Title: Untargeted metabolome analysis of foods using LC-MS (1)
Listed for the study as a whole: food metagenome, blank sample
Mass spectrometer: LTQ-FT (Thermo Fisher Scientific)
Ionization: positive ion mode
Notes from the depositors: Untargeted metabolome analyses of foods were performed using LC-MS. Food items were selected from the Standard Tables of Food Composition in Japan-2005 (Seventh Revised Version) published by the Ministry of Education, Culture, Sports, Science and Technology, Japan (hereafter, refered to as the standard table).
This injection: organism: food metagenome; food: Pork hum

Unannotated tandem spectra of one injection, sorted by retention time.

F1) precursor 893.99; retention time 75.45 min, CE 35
<mzs>363.3486 393.4742 436.9086 441.3051 533.4208 549.3048 567.1211 581.4553 584.8716 598.6016 603.5233 638.0778 670.8692 725.3205 742.9669 755.6465 760.2771 795.3192 805.0358 814.4174 834.4869 837.4058 857.3967 874.9941 876.1450</mzs>
<intensities>13 13 9 19 5 28 60 78 47 6 3 9 11 100 30 4 16 8 27 6 11 36 6 11 39</intensities>

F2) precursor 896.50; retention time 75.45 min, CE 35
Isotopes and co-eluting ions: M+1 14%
<mzs>477.3540 551.0586 611.4472 782.0469 796.8041 804.2816 878.9575</mzs>
<intensities>17 54 23 100 14 81 40</intensities>

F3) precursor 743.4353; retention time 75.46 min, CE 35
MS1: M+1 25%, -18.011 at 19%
<mzs>321.3727 353.3016 423.4735 463.7589 581.4947 599.5517 707.2651 713.5745 725.1934</mzs>
<intensities>28 10 31 27 100 15 25 38 81</intensities>

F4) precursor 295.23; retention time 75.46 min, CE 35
<mzs>139.1668 165.1686 179.0186 193.1049 199.2359 211.1166 225.0953 237.1947 249.1613 259.1870 277.1637</mzs>
<intensities>3 2 2 5 2 6 6 4 2 8 100</intensities>

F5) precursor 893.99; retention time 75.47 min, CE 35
<mzs>417.1951 423.3005 441.2433 544.5151 548.8788 567.1815 581.3843 585.0261 637.0247 681.6459 725.3261 743.2153 760.9604 776.2206 795.2020 813.6398 821.5807 847.1948 848.5108 872.2659 875.0560 876.5435</mzs>
<intensities>4 36 9 3 6 24 31 13 6 3 100 2 23 5 4 3 8 5 6 6 16 3</intensities>

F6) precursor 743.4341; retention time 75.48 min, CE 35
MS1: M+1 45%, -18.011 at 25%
<mzs>423.3135 455.3926 505.5546 545.3528 566.9210 573.0279 579.3271 581.7091 599.6288 623.5176 649.4163 685.6559 725.3478</mzs>
<intensities>25 10 11 16 3 23 32 11 39 24 5 9 100</intensities>

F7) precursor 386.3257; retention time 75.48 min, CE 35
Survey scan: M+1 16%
<mzs>225.0944 295.2527 308.7957 327.1900 354.3105 368.3580 369.3399 377.2260</mzs>
<intensities>29 3 3 100 2 9 3 4</intensities>

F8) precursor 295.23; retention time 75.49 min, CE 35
<mzs>193.0680 211.0320 221.1667 237.1548 277.1928</mzs>
<intensities>3 7 2 4 100</intensities>

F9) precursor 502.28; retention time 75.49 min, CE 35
<mzs>153.9243 268.2538 318.3179 330.3697 359.3028 360.3463 364.0212 411.1502 412.1329 415.3008 431.8394 441.0616 471.0077 482.0663 483.5235 484.3144 488.2595</mzs>
<intensities>3 5 8 3 9 14 3 2 3 5 3 12 3 4 50 100 2</intensities>

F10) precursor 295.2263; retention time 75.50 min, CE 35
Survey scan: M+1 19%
<mzs>163.1621 179.2330 193.1375 210.9934 225.2334 237.1620 253.2037 259.2827 267.1501 277.2087</mzs>
<intensities>4 3 3 6 2 2 3 9 2 100</intensities>

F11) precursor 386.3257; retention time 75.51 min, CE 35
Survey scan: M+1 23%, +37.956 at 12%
<mzs>225.0387 240.9933 277.7154 327.2862 355.1319 368.2077 377.4185</mzs>
<intensities>49 6 13 100 14 7 35</intensities>

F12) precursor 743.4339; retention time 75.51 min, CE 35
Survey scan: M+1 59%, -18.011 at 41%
<mzs>381.2894 628.5914 708.5137 710.8995</mzs>
<intensities>21 36 100 25</intensities>

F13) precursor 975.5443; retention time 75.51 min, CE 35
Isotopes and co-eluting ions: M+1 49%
<mzs>322.3425 345.2565 359.4209 415.4378 476.2114 500.6082 595.2221 793.2678 864.4452 876.5927 895.5427 957.0750</mzs>
<intensities>19 32 60 100 94 18 54 63 53 65 54 84</intensities>

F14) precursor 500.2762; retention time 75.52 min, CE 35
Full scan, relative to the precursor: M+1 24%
<mzs>286.9307 359.2631 360.2776 361.2696 440.1484 441.2230 483.2538 484.3053</mzs>
<intensities>4 10 26 40 3 6 48 100</intensities>

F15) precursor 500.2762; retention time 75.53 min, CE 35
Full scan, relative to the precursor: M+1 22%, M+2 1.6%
<mzs>187.0916 268.1763 285.3078 330.1605 359.2683 360.3129 361.3574 374.2087 431.7324 440.2968 441.1426 458.3101 482.2988 483.3737 484.2401 485.4777</mzs>
<intensities>3 6 3 3 17 31 21 3 3 2 4 3 6 97 100 3</intensities>

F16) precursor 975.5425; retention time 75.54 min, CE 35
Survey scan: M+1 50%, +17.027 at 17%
<mzs>476.3021 500.1286 719.8438 805.3771 877.4933 957.1385</mzs>
<intensities>44 100 10 25 40 35</intensities>

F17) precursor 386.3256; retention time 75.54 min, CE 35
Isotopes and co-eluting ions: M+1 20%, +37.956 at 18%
<mzs>196.0618 199.0214 225.0334 293.0948 309.1058 326.7774 327.4059 341.1089 352.2281 369.2250</mzs>
<intensities>11 23 27 3 11 23 100 7 6 3</intensities>

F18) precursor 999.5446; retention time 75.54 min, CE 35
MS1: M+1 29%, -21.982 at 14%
<mzs>482.3016 518.3098 580.7026 742.3408 897.1298</mzs>
<intensities>22 71 26 59 100</intensities>

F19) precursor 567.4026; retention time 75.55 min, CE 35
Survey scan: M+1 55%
<mzs>195.0555 206.8722 356.2852 373.2265 381.2855 395.8114 399.1404 437.4808 443.4305 447.9507 467.4529 468.1356 471.1292 477.5633 509.3149 511.3193 518.5154 521.4543 531.7439 536.2112 543.6100 548.4769 550.7144 558.5015</mzs>
<intensities>7 44 13 10 34 9 13 13 19 7 11 64 54 9 100 12 16 7 53 46 8 42 55 34</intensities>

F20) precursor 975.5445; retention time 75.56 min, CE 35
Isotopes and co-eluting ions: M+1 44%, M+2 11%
<mzs>335.0582 500.3035 526.1202 882.6165</mzs>
<intensities>22 18 8 100</intensities>

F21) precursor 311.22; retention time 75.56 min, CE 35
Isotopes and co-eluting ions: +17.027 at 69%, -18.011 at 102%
<mzs>92.9959 135.1192 209.1044 225.2105 265.2719 275.1311 293.2365</mzs>
<intensities>3 3 3 4 4 15 100</intensities>

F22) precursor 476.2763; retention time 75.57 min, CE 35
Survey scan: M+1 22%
<mzs>182.8410 303.7319 315.1102 335.2927 336.1797 337.2403 458.2064 459.7527 460.3647 461.2841</mzs>
<intensities>2 2 5 7 13 66 10 27 100 5</intensities>

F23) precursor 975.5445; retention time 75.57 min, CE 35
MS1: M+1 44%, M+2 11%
<mzs>482.2448 500.2650 553.5151 661.4761 675.8329 720.1266 737.3730 894.3172 940.7136 958.1755</mzs>
<intensities>37 37 25 33 27 33 100 7 50 19</intensities>

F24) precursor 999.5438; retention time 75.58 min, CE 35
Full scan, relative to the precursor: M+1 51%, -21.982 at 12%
<mzs>428.1387 457.4742 500.5212 569.0038 715.5410 956.4946 977.3843</mzs>
<intensities>14 21 27 27 22 10 100</intensities>

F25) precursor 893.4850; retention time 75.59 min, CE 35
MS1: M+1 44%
<mzs>248.2659 417.2561 423.7295 516.2545 517.4053 626.6389 678.9461 796.0059 800.5419 813.5791 856.8259 871.2426 875.1147</mzs>
<intensities>14 80 51 94 26 61 42 76 100 40 24 19 97</intensities>

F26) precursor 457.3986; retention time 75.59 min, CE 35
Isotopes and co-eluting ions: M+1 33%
<mzs>158.1524 175.1487 300.0818 336.2807 343.9783 380.4296 398.4455 421.2772 425.3304 439.4507</mzs>
<intensities>2 3 2 3 2 25 100 4 3 4</intensities>

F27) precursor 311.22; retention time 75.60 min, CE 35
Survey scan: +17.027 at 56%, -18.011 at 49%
<mzs>253.1544 269.0001 275.1844 293.1405</mzs>
<intensities>4 3 13 100</intensities>

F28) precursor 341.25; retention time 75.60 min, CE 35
<mzs>120.9596 135.0441 136.9037 147.0550 163.2009 182.9381 187.1487 203.2332 215.1623 285.0664 295.2228 323.2406</mzs>
<intensities>3 3 3 3 2 4 2 3 2 4 2 100</intensities>

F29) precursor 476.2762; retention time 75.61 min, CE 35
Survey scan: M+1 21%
<mzs>268.9783 288.7669 307.2536 335.3862 336.7533 361.8677 386.7465 417.2774 447.3339 459.2473 460.3253 461.5179</mzs>
<intensities>5 3 3 11 8 8 3 15 3 6 100 3</intensities>

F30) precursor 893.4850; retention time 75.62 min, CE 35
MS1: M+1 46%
<mzs>352.9628 405.2632 423.3712 645.9095 679.9960 685.6215 725.3284 727.2809 795.8243 874.6696 876.1221</mzs>
<intensities>100 35 57 33 78 37 77 49 78 14 26</intensities>

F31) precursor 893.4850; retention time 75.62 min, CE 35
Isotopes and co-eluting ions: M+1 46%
<mzs>486.2281 670.5142 877.2414</mzs>
<intensities>88 56 100</intensities>

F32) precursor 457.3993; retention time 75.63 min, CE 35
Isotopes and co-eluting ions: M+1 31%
<mzs>158.0959 265.2889 334.4067 380.3699 398.4004 439.4221</mzs>
<intensities>5 2 2 27 100 4</intensities>

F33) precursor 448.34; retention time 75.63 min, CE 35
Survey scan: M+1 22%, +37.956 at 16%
<mzs>134.8903 143.1004 147.1227 157.1245 161.0861 173.1199 175.0511 177.2208 185.1204 191.2089 200.9644 202.9296 214.9119 221.2433 239.0482 241.1645 245.0461 251.0147 259.2400 261.2668 269.2456 270.7522 291.0266 293.0147 306.7938 341.2766 385.0537 389.2986 399.2173 402.9716 414.2893 430.3077 438.9485</mzs>
<intensities>4 9 13 5 7 16 7 17 9 4 3 6 3 6 6 4 6 8 5 6 100 4 8 32 2 5 17 12 12 11 9 17 8</intensities>

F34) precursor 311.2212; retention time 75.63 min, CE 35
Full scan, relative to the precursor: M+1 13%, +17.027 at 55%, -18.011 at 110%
<mzs>196.8400 211.1306 217.2407 253.2947 265.0611 275.1838 293.2642</mzs>
<intensities>3 3 2 2 2 20 100</intensities>

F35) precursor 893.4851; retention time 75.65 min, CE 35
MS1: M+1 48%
<mzs>254.8654 477.5447 537.6675 551.1812 553.2819 629.4990 678.5453 790.1568 856.5175 870.6129 875.5123 876.4896</mzs>
<intensities>30 29 25 34 13 25 8 17 7 100 43 55</intensities>

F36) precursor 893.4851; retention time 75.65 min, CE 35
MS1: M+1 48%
<mzs>373.3644 454.4711 524.6362 542.0740 566.5439 676.7405 771.1255 796.6581 833.4111 843.6502 860.5032 875.8663 877.3732</mzs>
<intensities>18 25 27 10 21 6 13 35 57 8 100 45 40</intensities>

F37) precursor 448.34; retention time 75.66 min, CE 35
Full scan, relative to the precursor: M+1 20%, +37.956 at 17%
<mzs>135.1431 147.0832 156.9894 171.0672 175.1719 185.2104 189.0177 191.1157 199.1927 201.1928 203.2053 217.1217 219.2183 223.0899 241.1081 243.0843 245.1813 261.8610 269.1839 285.2652 287.2158 291.0549 305.1768 319.3590 333.3674 341.2834 368.4079 389.1857 397.2624 410.2950 419.9692 429.2151 430.2341 431.6909 434.3501 439.2850</mzs>
<intensities>19 15 58 26 21 30 18 35 19 31 100 14 26 28 15 25 20 21 64 16 20 36 58 18 23 32 14 41 25 18 19 27 24 33 17 64</intensities>

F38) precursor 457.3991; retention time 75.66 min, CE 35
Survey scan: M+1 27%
<mzs>380.3727 398.3889 439.2539 449.0518</mzs>
<intensities>26 100 5 3</intensities>

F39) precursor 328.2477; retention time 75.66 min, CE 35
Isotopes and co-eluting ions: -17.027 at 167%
<mzs>168.8478 172.1735 212.9499 226.7377 275.2587 279.1442 282.0787 286.8826 293.1953 300.2695 310.2000 311.1588 312.1653</mzs>
<intensities>3 2 9 2 18 2 5 3 22 11 100 47 4</intensities>

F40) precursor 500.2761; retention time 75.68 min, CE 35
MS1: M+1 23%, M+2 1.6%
<mzs>285.2502 359.3771 439.4223 482.2354</mzs>
<intensities>6 42 3 100</intensities>
